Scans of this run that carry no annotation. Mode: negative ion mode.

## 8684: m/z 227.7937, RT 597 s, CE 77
very strong (over 50%)	127.898 / 125.900
strong (15 to 50%)	227.794
medium (4 to 15%)	147.044

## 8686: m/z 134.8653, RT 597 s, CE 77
very strong (over 50%)	134.866
weak (up to 4%)	134.839 / 134.894

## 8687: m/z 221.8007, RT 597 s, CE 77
very strong (over 50%)	123.902
medium (4 to 15%)	221.801

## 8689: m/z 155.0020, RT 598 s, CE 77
very strong (over 50%)	85.390

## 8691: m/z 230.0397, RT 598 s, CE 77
very strong (over 50%)	61.988
strong (15 to 50%)	127.898 / 138.900
medium (4 to 15%)	162.088

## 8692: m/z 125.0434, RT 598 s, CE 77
very strong (over 50%)	59.014
weak (up to 4%)	88.912 / 73.003 / 78.963

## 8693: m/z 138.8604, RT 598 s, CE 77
very strong (over 50%)	138.860
medium (4 to 15%)	53.183

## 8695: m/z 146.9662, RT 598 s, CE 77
very strong (over 50%)	61.988
weak (up to 4%)	45.994

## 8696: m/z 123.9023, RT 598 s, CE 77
very strong (over 50%)	123.902
weak (up to 4%)	59.014 / 46.585

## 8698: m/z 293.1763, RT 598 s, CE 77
very strong (over 50%)	221.154 / 236.106 / 220.148
strong (15 to 50%)	274.880

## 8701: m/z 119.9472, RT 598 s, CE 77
very strong (over 50%)	61.988
medium (4 to 15%)	67.084

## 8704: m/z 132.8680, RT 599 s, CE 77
very strong (over 50%)	132.868
weak (up to 4%)	132.847 / 132.895 / 132.842

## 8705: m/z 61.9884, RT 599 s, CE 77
very strong (over 50%)	61.988
medium (4 to 15%)	45.994

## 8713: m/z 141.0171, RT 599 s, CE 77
very strong (over 50%)	59.014

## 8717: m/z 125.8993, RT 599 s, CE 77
very strong (over 50%)	125.900
weak (up to 4%)	59.014 / 95.494 / 100.768 / 83.080

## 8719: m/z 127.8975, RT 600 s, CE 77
very strong (over 50%)	127.898
medium (4 to 15%)	44.998 / 81.029 / 60.004

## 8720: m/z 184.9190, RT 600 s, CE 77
very strong (over 50%)	83.025
strong (15 to 50%)	184.920
medium (4 to 15%)	45.983 / 116.919

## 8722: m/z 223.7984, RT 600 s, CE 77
very strong (over 50%)	125.900 / 123.902
strong (15 to 50%)	223.798

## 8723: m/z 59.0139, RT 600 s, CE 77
very strong (over 50%)	59.014
strong (15 to 50%)	48.260

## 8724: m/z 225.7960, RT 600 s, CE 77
very strong (over 50%)	125.900
strong (15 to 50%)	123.902 / 127.897 / 225.797

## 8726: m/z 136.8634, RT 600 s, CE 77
very strong (over 50%)	136.863
weak (up to 4%)	49.969

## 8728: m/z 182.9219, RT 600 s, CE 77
very strong (over 50%)	83.025
strong (15 to 50%)	182.922
medium (4 to 15%)	114.921 / 68.002
weak (up to 4%)	94.075

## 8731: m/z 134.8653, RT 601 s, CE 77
very strong (over 50%)	134.866
weak (up to 4%)	134.839 / 134.843 / 134.908

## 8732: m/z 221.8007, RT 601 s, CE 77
very strong (over 50%)	123.902
medium (4 to 15%)	221.801

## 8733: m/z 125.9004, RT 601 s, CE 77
very strong (over 50%)	125.900
weak (up to 4%)	60.017 / 40.911 / 67.081

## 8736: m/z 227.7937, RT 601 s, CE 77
very strong (over 50%)	127.897 / 125.900
strong (15 to 50%)	227.794
medium (4 to 15%)	190.126

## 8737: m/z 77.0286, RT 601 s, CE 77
very strong (over 50%)	77.029
strong (15 to 50%)	57.125

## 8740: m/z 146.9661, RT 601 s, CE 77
very strong (over 50%)	61.988
weak (up to 4%)	45.994

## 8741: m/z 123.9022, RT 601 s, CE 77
very strong (over 50%)	123.902
weak (up to 4%)	59.014

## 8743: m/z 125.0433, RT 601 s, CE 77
very strong (over 50%)	59.014
weak (up to 4%)	44.150 / 56.497 / 121.339

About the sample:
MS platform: Thermo Orbitrap Exploris 240
Sample: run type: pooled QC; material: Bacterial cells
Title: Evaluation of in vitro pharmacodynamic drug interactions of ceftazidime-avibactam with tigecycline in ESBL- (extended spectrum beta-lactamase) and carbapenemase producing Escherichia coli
